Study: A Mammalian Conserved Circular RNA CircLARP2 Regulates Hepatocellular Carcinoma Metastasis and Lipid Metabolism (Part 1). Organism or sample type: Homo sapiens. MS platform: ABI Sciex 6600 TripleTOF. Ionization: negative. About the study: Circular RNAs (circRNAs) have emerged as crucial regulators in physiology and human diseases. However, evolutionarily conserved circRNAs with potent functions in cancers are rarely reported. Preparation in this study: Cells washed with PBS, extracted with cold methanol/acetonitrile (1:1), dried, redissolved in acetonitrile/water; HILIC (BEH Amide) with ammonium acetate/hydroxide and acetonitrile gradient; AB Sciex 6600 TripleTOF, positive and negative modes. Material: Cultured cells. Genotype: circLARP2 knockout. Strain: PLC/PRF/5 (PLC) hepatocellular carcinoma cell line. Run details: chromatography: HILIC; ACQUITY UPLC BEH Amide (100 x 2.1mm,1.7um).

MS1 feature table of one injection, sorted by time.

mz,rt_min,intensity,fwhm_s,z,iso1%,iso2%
1032.6143,15.04,1.3e5,6,-,-,-
468.8987,15.04,1.0e5,48,-,-,-
650.8709,15.04,9.9e4,15,-,-,-
336.9431,15.04,9.8e4,51,-,-,-
764.6803,15.04,9.2e4,5,1,60,-
510.8839,15.04,9.0e4,14,-,-,-
958.6107,15.04,8.8e4,5,1,61,-
896.6396,15.06,6.7e5,7,1,53,14
1011.7660,15.06,4.4e5,12,1,75,-
964.6280,15.06,2.5e5,6,1,58,-
218.9828,15.06,1.9e5,99,-,-,-
488.8964,15.06,1.7e5,17,-,-,-
339.2014,15.06,1.3e5,54,-,-,-
985.7518,15.06,1.2e5,9,-,-,-
278.9159,15.06,1.2e5,66,-,-,-
886.6123,15.06,1.2e5,5,-,-,-
414.8912,15.06,9.7e4,51,-,-,-
874.6943,15.08,6.7e5,8,1,61,43
1037.7837,15.08,2.6e5,16,1,80,-
901.7114,15.08,2.0e5,17,-,-,-
778.5531,15.08,1.2e5,14,-,-,-
1362.2715,15.08,1.0e5,10,-,-,-
1370.2937,15.08,9.0e4,4,1,129,-
776.5458,15.09,1.1e6,12,-,-,-
1020.6990,15.09,4.1e5,7,1,62,-
352.9215,15.09,1.6e5,64,-,-,-
878.6651,15.09,1.4e5,7,-,-,-
952.7104,15.11,1.2e6,7,1,62,22
695.2859,15.11,2.0e5,7,-,-,-
1480.2517,15.11,1.8e5,6,1,92,-
1478.2903,15.11,1.5e5,4,1,57,-
765.6048,15.11,1.2e5,7,-,-,-
1367.9082,15.11,1.1e5,8,1,68,-
789.5553,15.11,9.8e4,11,1,74,-
793.5547,15.13,5.6e5,10,1,57,19
392.3914,15.13,4.5e5,7,1,27,-
1412.2625,15.13,3.8e5,7,1,127,58
288.9377,15.13,2.2e5,98,-,-,-
1534.3639,15.13,2.0e5,5,1,116,-
724.6472,15.13,1.9e5,9,1,41,-
362.9424,15.13,1.6e5,96,-,-,-
764.6018,15.13,1.5e5,8,-,-,-
1351.1818,15.13,1.5e5,8,-,-,-
1361.2676,15.13,1.3e5,9,-,-,-
618.6230,15.13,1.1e5,8,-,-,-
778.5964,15.13,1.1e5,10,-,-,-
482.8789,15.13,9.7e4,73,-,-,-
311.9357,15.13,8.9e4,82,-,-,-
808.6159,15.15,1.1e6,10,1,53,24
1334.2479,15.15,9.9e5,9,1,102,79
733.6484,15.15,5.0e5,9,1,61,20
728.5585,15.15,2.7e5,12,1,38,-
824.5957,15.15,2.5e5,8,1,48,-
861.5435,15.15,1.7e5,9,1,61,-
736.6476,15.15,1.4e5,7,-,-,-
732.5972,15.15,1.2e5,7,-,-,-
716.6225,15.15,1.2e5,7,-,-,-
942.8160,15.15,1.1e5,5,-,-,-
830.6106,15.16,4.3e5,8,1,48,-
694.2859,15.16,3.7e5,9,-,-,-
695.9757,15.16,3.5e5,9,1,30,-
714.6351,15.16,1.8e5,14,-,-,-
752.5974,15.16,1.4e5,10,-,-,-
648.9343,15.16,1.0e5,8,-,-,-
820.5871,15.16,9.3e4,9,-,-,-
203.0604,15.18,6.7e5,101,-,-,-
777.5484,15.18,4.2e5,12,-,-,-
858.6837,15.18,1.3e5,7,-,-,-
1352.1866,15.18,1.2e5,7,-,-,-
217.1127,15.18,1.1e5,104,-,-,-
249.9649,15.18,1.1e5,26,-,-,-
1417.9210,15.18,9.3e4,13,1,100,-
304.9153,15.20,5.8e5,101,-,-,-
988.7777,15.20,5.3e5,8,1,57,-
446.9078,15.20,4.3e5,98,-,-,-
1014.7937,15.20,4.0e5,10,1,75,-
817.6530,15.20,3.7e5,7,1,54,-
520.9124,15.20,3.2e5,29,-,-,-
514.8952,15.20,2.9e5,45,-,-,-
926.7266,15.20,2.3e5,11,1,79,-
488.8964,15.20,2.0e5,25,-,-,-
730.5590,15.20,1.9e5,12,1,37,-
400.9107,15.20,1.4e5,96,-,-,-
783.5267,15.20,1.4e5,13,-,-,-
1056.7662,15.20,1.3e5,4,-,-,-
650.8710,15.20,1.2e5,16,-,-,-
904.7095,15.20,1.2e5,31,1,59,-
468.8987,15.20,1.0e5,44,-,-,-
656.8881,15.20,1.0e5,19,-,-,-
900.7106,15.21,3.3e5,11,-,-,-
682.6379,15.21,2.3e5,7,1,50,-
420.9087,15.21,2.0e5,30,-,-,-
440.8905,15.21,1.9e5,98,-,-,-
582.8828,15.21,1.8e5,47,-,-,-
264.9355,15.21,1.7e5,50,-,-,-
508.8780,15.21,1.5e5,43,-,-,-
588.9003,15.21,1.5e5,47,-,-,-
1040.8118,15.21,1.4e5,8,1,50,-
556.8836,15.21,1.3e5,32,-,-,-
394.8929,15.21,1.1e5,80,-,-,-
890.7456,15.21,1.0e5,9,-,-,-
336.9431,15.21,1.0e5,43,-,-,-
414.8908,15.21,1.0e5,26,-,-,-
536.8866,15.21,9.9e4,25,-,-,-
1082.7796,15.21,9.4e4,6,-,-,-
300.9034,15.23,2.5e5,46,-,-,-
371.9026,15.23,1.2e5,49,-,-,-
259.9347,15.23,9.3e4,76,-,-,-
578.8718,15.23,8.9e4,28,-,-,-
938.7628,15.25,3.9e5,9,1,65,25
930.7211,15.25,3.1e5,13,1,63,27
332.9234,15.25,1.8e5,46,-,-,-
436.8791,15.25,1.4e5,31,-,-,-
674.6485,15.25,1.2e5,8,1,52,-
1006.7477,15.25,8.8e4,6,1,67,-
572.8556,15.25,8.8e4,30,-,-,-
710.6265,15.27,3.8e5,8,-,-,-
1443.9386,15.27,1.1e5,9,1,89,-
971.7844,15.27,9.7e4,8,1,66,-
964.7793,15.29,3.5e5,11,1,61,25
368.8911,15.29,2.2e5,45,-,-,-
308.9174,15.29,1.2e5,44,-,-,-
997.8010,15.30,1.5e5,11,1,69,-
510.8838,15.30,1.2e5,42,-,-,-
504.8675,15.30,1.1e5,42,-,-,-
374.9082,15.32,2.5e5,43,-,-,-
442.8960,15.32,1.6e5,43,-,-,-
225.8979,15.32,1.4e5,51,-,-,-
306.9204,15.34,3.7e5,45,-,-,-
288.9541,15.34,1.2e5,64,-,-,-
439.8902,15.34,1.1e5,43,-,-,-
928.7414,15.34,9.2e4,22,-,-,-
333.9396,15.36,1.4e5,45,-,-,-
1317.8935,15.38,3.4e5,10,1,78,32
722.6707,15.38,3.1e5,8,1,54,-
1339.8754,15.38,1.0e5,11,1,109,48
1394.9238,15.39,2.2e5,17,-,-,-
662.6489,15.41,6.8e5,6,1,47,-
700.6241,15.41,6.8e5,6,-,-,-
776.6423,15.41,3.4e5,6,1,52,-
886.7402,15.41,2.9e5,6,1,50,-
876.7114,15.41,2.7e5,11,1,56,25
711.6649,15.41,1.0e5,6,-,-,-
791.5652,15.41,1.0e5,6,-,-,-
1365.8906,15.43,7.1e5,10,1,79,37
902.7259,15.43,2.9e5,16,1,70,19
1433.8772,15.43,2.7e5,10,1,79,37
1501.8691,15.43,1.1e5,11,1,87,-
650.6486,15.45,7.7e5,6,1,46,11
713.6448,15.45,7.3e5,7,1,50,15
764.6422,15.45,4.1e5,6,1,53,13
810.6323,15.45,1.5e5,9,1,67,-
666.6438,15.47,4.5e5,6,1,45,11
778.5617,15.47,2.8e5,7,1,38,-
812.6591,15.47,1.9e5,11,1,56,-
831.5991,15.47,1.1e5,73,-,-,-
1420.9419,15.48,3.6e5,14,-,-,-
740.6816,15.48,1.7e5,10,1,56,-
734.6709,15.48,1.2e5,7,1,68,25
842.6685,15.48,9.8e4,9,1,50,-
664.6281,15.50,2.6e5,6,1,42,-
1441.9232,15.50,1.4e5,11,1,89,-
240.9295,15.50,9.0e4,45,-,-,-
1391.9059,15.52,1.1e6,10,1,79,41
1459.8934,15.52,3.4e5,10,1,87,45
898.7393,15.52,1.4e5,8,1,59,-
1449.8625,15.52,9.7e4,11,1,105,72
1453.8765,15.52,9.0e4,11,1,95,-
1527.8833,15.54,1.4e5,10,1,88,39
982.7898,15.54,1.4e5,10,1,63,-
725.6449,15.56,8.6e5,8,1,46,13
662.6488,15.56,7.0e5,8,1,53,13
776.6421,15.56,4.1e5,8,1,52,16
790.5615,15.56,2.3e5,8,1,45,-
822.6326,15.56,1.7e5,8,1,57,26
692.6600,15.56,1.3e5,17,1,48,-
752.6810,15.56,1.2e5,7,1,44,-
1008.8045,15.56,1.1e5,12,-,-,-
970.7551,15.57,2.0e5,13,1,53,23
738.6654,15.57,1.1e5,8,1,63,-
918.7211,15.61,4.9e5,10,1,56,17
1485.9093,15.61,2.5e5,10,1,85,47
986.7142,15.61,1.2e5,9,1,61,-
1553.8986,15.61,1.2e5,9,1,80,-
1417.9214,15.63,7.8e5,10,1,85,62
686.6267,15.63,3.2e5,8,-,-,-
1053.7879,15.65,3.2e5,8,1,62,21
650.6486,15.65,1.9e5,5,1,59,-
698.6608,15.65,1.4e5,4,-,-,-
723.6177,15.65,1.1e5,9,1,61,-
713.5899,15.65,1.1e5,12,1,46,35
1012.7273,15.66,4.1e5,11,1,62,18
749.6335,15.66,2.4e5,6,1,47,-
1080.7123,15.66,2.0e5,10,1,64,24
1121.7750,15.66,1.3e5,8,1,62,27
230.9565,15.66,1.1e5,48,-,-,-
884.7158,15.66,9.8e4,12,1,58,-
1079.8035,15.68,4.9e5,10,1,68,21
1147.7910,15.68,2.2e5,9,1,61,20
1331.9082,15.68,1.8e5,9,1,71,35
739.6049,15.68,1.5e5,8,1,69,56
1041.8085,15.68,1.2e5,14,-,-,-
1215.7791,15.68,1.1e5,8,1,66,-
951.7938,15.68,1.0e5,9,-,-,-
1001.7860,15.68,8.9e4,10,1,99,63
1379.9057,15.72,2.7e5,9,1,87,38
1037.8316,15.72,1.4e5,13,1,62,-
1511.9276,15.72,1.2e5,10,1,112,58
1357.9238,15.74,8.4e5,10,1,87,41
1445.9528,15.74,6.1e5,12,1,77,-
1443.9376,15.74,4.2e5,10,1,83,-
1039.7980,15.75,3.8e5,11,1,67,-
1467.9383,15.75,1.6e5,15,1,85,-
666.6437,15.77,1.4e5,5,1,52,-
1405.9219,15.79,3.3e5,9,1,84,50
1383.9398,15.81,1.0e6,10,1,89,37
706.6752,15.81,1.5e5,12,1,52,-
1471.9697,15.83,4.5e5,10,1,88,-
1493.9551,15.83,1.6e5,9,1,68,-
863.6961,15.84,5.7e5,5,1,61,19
238.9324,15.84,2.6e5,46,-,-,-
710.6700,15.84,2.6e5,6,1,50,-
909.7014,15.84,1.9e5,5,1,52,-
232.9154,15.84,1.5e5,48,-,-,-
748.6864,15.84,1.2e5,6,1,43,-
899.6734,15.84,1.1e5,5,1,68,58
1042.8231,15.84,1.0e5,18,1,60,28
670.6307,15.86,5.9e5,6,1,48,37
856.6844,15.86,4.2e5,8,1,70,-
697.6497,15.86,2.4e5,6,1,41,-
1016.8102,15.86,1.7e5,9,1,74,27
924.6729,15.86,1.0e5,8,1,71,35
931.6840,15.86,9.5e4,5,1,59,-
1409.9586,15.88,6.9e5,9,1,89,37
1431.9383,15.88,2.0e5,9,1,84,53
912.7549,15.88,1.4e5,6,1,51,-
1319.9071,15.90,2.5e5,9,1,71,34
1497.9834,15.90,1.6e5,9,1,84,-
1367.9052,15.92,6.4e5,9,1,90,-
966.7931,15.92,2.9e5,9,1,61,22
790.6572,15.92,2.5e5,6,1,54,-
1435.8901,15.92,2.2e5,14,1,70,-
836.6479,15.92,1.2e5,6,1,66,23
739.6600,15.93,8.8e5,6,1,48,13
676.6638,15.93,6.7e5,6,1,47,13
992.8097,15.93,1.8e5,7,1,53,24
1519.8632,15.93,1.0e5,10,1,72,86
685.4660,15.93,1.0e5,9,2,86,-
1461.9059,15.95,1.0e6,9,1,80,36
1529.8963,15.95,3.7e5,9,1,99,40
1451.8777,15.95,2.2e5,9,1,85,72
221.1552,15.95,1.2e5,36,-,-,-
1597.8860,15.95,1.2e5,10,1,100,55
1455.8908,15.97,3.4e5,9,1,95,55
999.8148,15.97,3.2e5,8,1,57,22
1523.8761,15.97,2.1e5,10,1,79,46
1459.9736,15.97,1.2e5,9,1,74,-
1471.8623,15.97,9.5e4,11,1,68,-
1469.9529,15.99,2.8e5,10,1,84,-
1435.9796,15.99,1.8e5,8,1,99,-
1025.8299,15.99,1.7e5,11,1,76,-
928.7407,15.99,1.1e5,13,1,56,-
1465.9238,16.01,8.8e4,10,1,77,68
1555.9111,16.03,3.4e5,11,1,88,39
698.4738,16.03,1.3e5,6,2,76,-
1497.8743,16.03,9.5e4,12,1,68,-
1437.9014,16.03,8.9e4,14,-,-,-
1487.9223,16.04,1.0e6,10,1,94,45
1481.9045,16.04,3.4e5,10,1,120,69
1477.8909,16.04,2.4e5,11,1,98,-
311.0208,16.04,1.1e5,19,-,-,-
1546.8794,16.04,1.0e5,15,1,91,56
1549.8938,16.06,1.8e5,11,1,99,66
401.0792,16.06,1.5e5,85,1,28,-
1623.8978,16.06,1.1e5,10,1,79,-
265.1489,16.08,2.9e5,198,1,19,-
849.6783,16.08,1.1e5,7,-,-,-
847.6639,16.08,8.8e4,10,1,81,-
1503.9033,16.10,2.1e5,12,1,112,76
236.1059,16.10,1.7e5,112,-,-,-
1575.9096,16.10,1.5e5,8,1,81,51
1571.8924,16.10,9.3e4,13,1,95,81
1513.9397,16.11,7.1e5,9,1,96,50
1581.9277,16.11,2.6e5,9,1,80,44
1507.9211,16.11,2.2e5,9,1,102,69
245.9844,16.11,9.2e4,97,-,-,-
1333.9208,16.13,1.1e5,8,1,64,34
1359.9379,16.17,9.8e5,9,1,84,38
724.6853,16.17,3.2e5,6,1,49,14
1381.9209,16.17,2.5e5,9,1,81,-
714.6568,16.17,1.3e5,6,1,59,42
1471.9682,16.18,8.9e5,10,1,91,-
1475.9159,16.18,2.5e5,7,1,121,59
1539.9584,16.18,2.4e5,9,1,93,52
1495.9672,16.18,1.6e5,16,1,102,-
1543.9106,16.18,1.3e5,9,1,88,60
694.6751,16.18,1.3e5,5,1,62,-
1607.9466,16.20,9.0e4,8,1,86,39
1462.9956,16.22,1.3e5,12,-,-,-
1469.9094,16.22,1.0e5,7,-,-,-
736.6856,16.24,1.3e5,11,1,47,-
1491.9109,16.24,1.0e5,7,1,116,76
1081.8179,16.26,6.4e5,7,1,62,27
1501.9265,16.26,3.2e5,6,1,97,48
1149.8058,16.26,2.3e5,7,1,65,32
452.9246,16.26,1.4e5,15,-,-,-
953.8095,16.26,1.4e5,7,1,58,-
1569.9283,16.26,1.3e5,7,1,80,-
215.8688,16.26,9.2e4,18,-,-,-
1039.8464,16.28,5.7e5,9,1,78,27
1499.9992,16.28,3.5e5,9,1,84,-
1497.9842,16.28,1.9e5,12,1,74,-
1107.8334,16.28,1.4e5,9,1,65,20
1003.8010,16.28,1.1e5,7,1,76,56
374.9078,16.28,9.9e4,14,-,-,-
946.7512,16.28,9.7e4,9,1,55,-
1217.7929,16.28,9.1e4,6,1,71,-
1065.8622,16.29,1.6e5,10,1,69,17
1459.9703,16.31,3.7e5,7,1,74,-
972.7687,16.31,1.1e5,11,1,80,-
1528.9608,16.31,8.9e4,4,-,-,-
777.6638,16.33,1.6e5,6,1,52,-
1479.9110,16.33,1.6e5,6,1,111,85
1321.9203,16.33,1.0e5,6,1,98,-
1625.9115,16.33,9.5e4,6,1,79,-
1395.9351,16.35,1.0e6,7,1,82,-
1347.9371,16.35,1.0e6,9,1,81,38
1489.9380,16.35,9.8e5,9,1,90,40
1557.9291,16.35,2.7e5,7,1,93,47
1463.9219,16.35,2.2e5,13,1,91,35
1369.9204,16.35,2.0e5,7,1,88,-
1506.9245,16.35,1.6e5,16,-,-,-
1457.9133,16.35,1.1e5,7,1,105,-
1483.9206,16.37,3.9e5,9,1,113,53
1551.9090,16.37,1.8e5,9,1,90,51
699.4814,16.37,1.4e5,7,2,46,-
751.6488,16.38,2.5e5,7,1,43,-
820.7435,16.40,2.2e5,5,1,52,-
862.6859,16.40,2.1e5,5,1,49,-
861.6791,16.40,1.4e5,4,-,-,-
1477.0031,16.42,6.6e5,21,-,-,-
846.7590,16.42,1.1e5,7,1,77,-
1509.9372,16.46,3.6e5,10,1,92,49
712.4895,16.46,1.1e5,9,2,103,-
1524.9027,16.46,8.9e4,9,1,109,-
1515.9547,16.47,7.7e5,11,1,84,48
708.6899,16.47,2.0e5,5,1,59,-
1583.9437,16.47,1.8e5,13,1,101,-
1577.9245,16.47,1.3e5,12,1,95,-
248.9737,16.49,9.7e5,466,-,-,-
1505.9207,16.49,1.5e5,14,-,-,-
1507.9264,16.49,1.5e5,15,-,-,-
390.8714,16.49,1.1e5,69,-,-,-
328.0476,16.49,9.6e4,121,-,-,-
1027.8464,16.51,1.7e5,7,1,78,-
1535.9516,16.51,1.5e5,10,1,129,76
1541.9713,16.53,4.4e5,10,1,105,48
1532.9386,16.53,1.8e5,12,-,-,-
1609.9620,16.53,1.5e5,7,1,86,38
750.7009,16.53,1.1e5,5,-,-,-
1015.8461,16.55,1.5e5,9,1,70,-
1053.8638,16.55,1.4e5,10,1,63,-
1361.9541,16.56,3.0e5,9,1,73,36
1409.9511,16.58,4.1e5,10,1,92,-
1503.9444,16.60,4.4e5,7,1,94,57
1500.0026,16.60,3.4e5,9,1,102,-
293.1768,16.60,3.0e5,98,-,-,-
1497.9387,16.60,1.7e5,7,1,89,-
1571.9424,16.60,1.7e5,9,1,77,55
229.9376,16.60,1.1e5,75,-,-,-
1493.9266,16.60,1.1e5,7,1,105,84
1529.9693,16.62,2.6e5,8,1,115,53
1520.9404,16.62,1.4e5,6,1,68,32
1597.9590,16.62,1.1e5,7,1,85,45
1086.8355,16.62,9.7e4,6,1,79,-
1461.9830,16.63,1.1e6,8,1,95,49
316.9489,16.63,5.2e5,9,-,-,-
310.9321,16.63,4.1e5,11,-,-,-
820.7435,16.63,2.9e5,7,1,61,-
378.9197,16.63,2.5e5,9,-,-,-
384.9367,16.63,2.2e5,8,-,-,-
304.9151,16.63,1.8e5,12,-,-,-
446.9072,16.63,1.0e5,8,-,-,-
452.9245,16.63,9.9e4,8,-,-,-
248.9613,16.65,8.4e5,11,-,-,-
846.7589,16.65,3.0e5,7,1,55,-
822.7577,16.65,2.0e5,7,1,60,-
238.9322,16.65,1.5e5,8,-,-,-
306.9201,16.65,1.4e5,8,-,-,-
225.8977,16.65,1.2e5,14,-,-,-
1505.0424,16.65,1.0e5,8,-,-,-
374.9079,16.65,9.2e4,8,-,-,-
1466.0208,16.67,5.1e5,9,1,89,42
848.7742,16.67,4.3e5,6,1,57,19
1488.0015,16.67,1.2e5,4,1,112,-
1585.9582,16.69,1.9e5,15,1,97,-
1579.9374,16.69,1.4e5,14,-,-,-
1491.9526,16.71,3.6e5,13,1,85,42
1507.9388,16.71,1.8e5,17,1,99,-
1485.9403,16.71,1.5e5,10,1,114,-
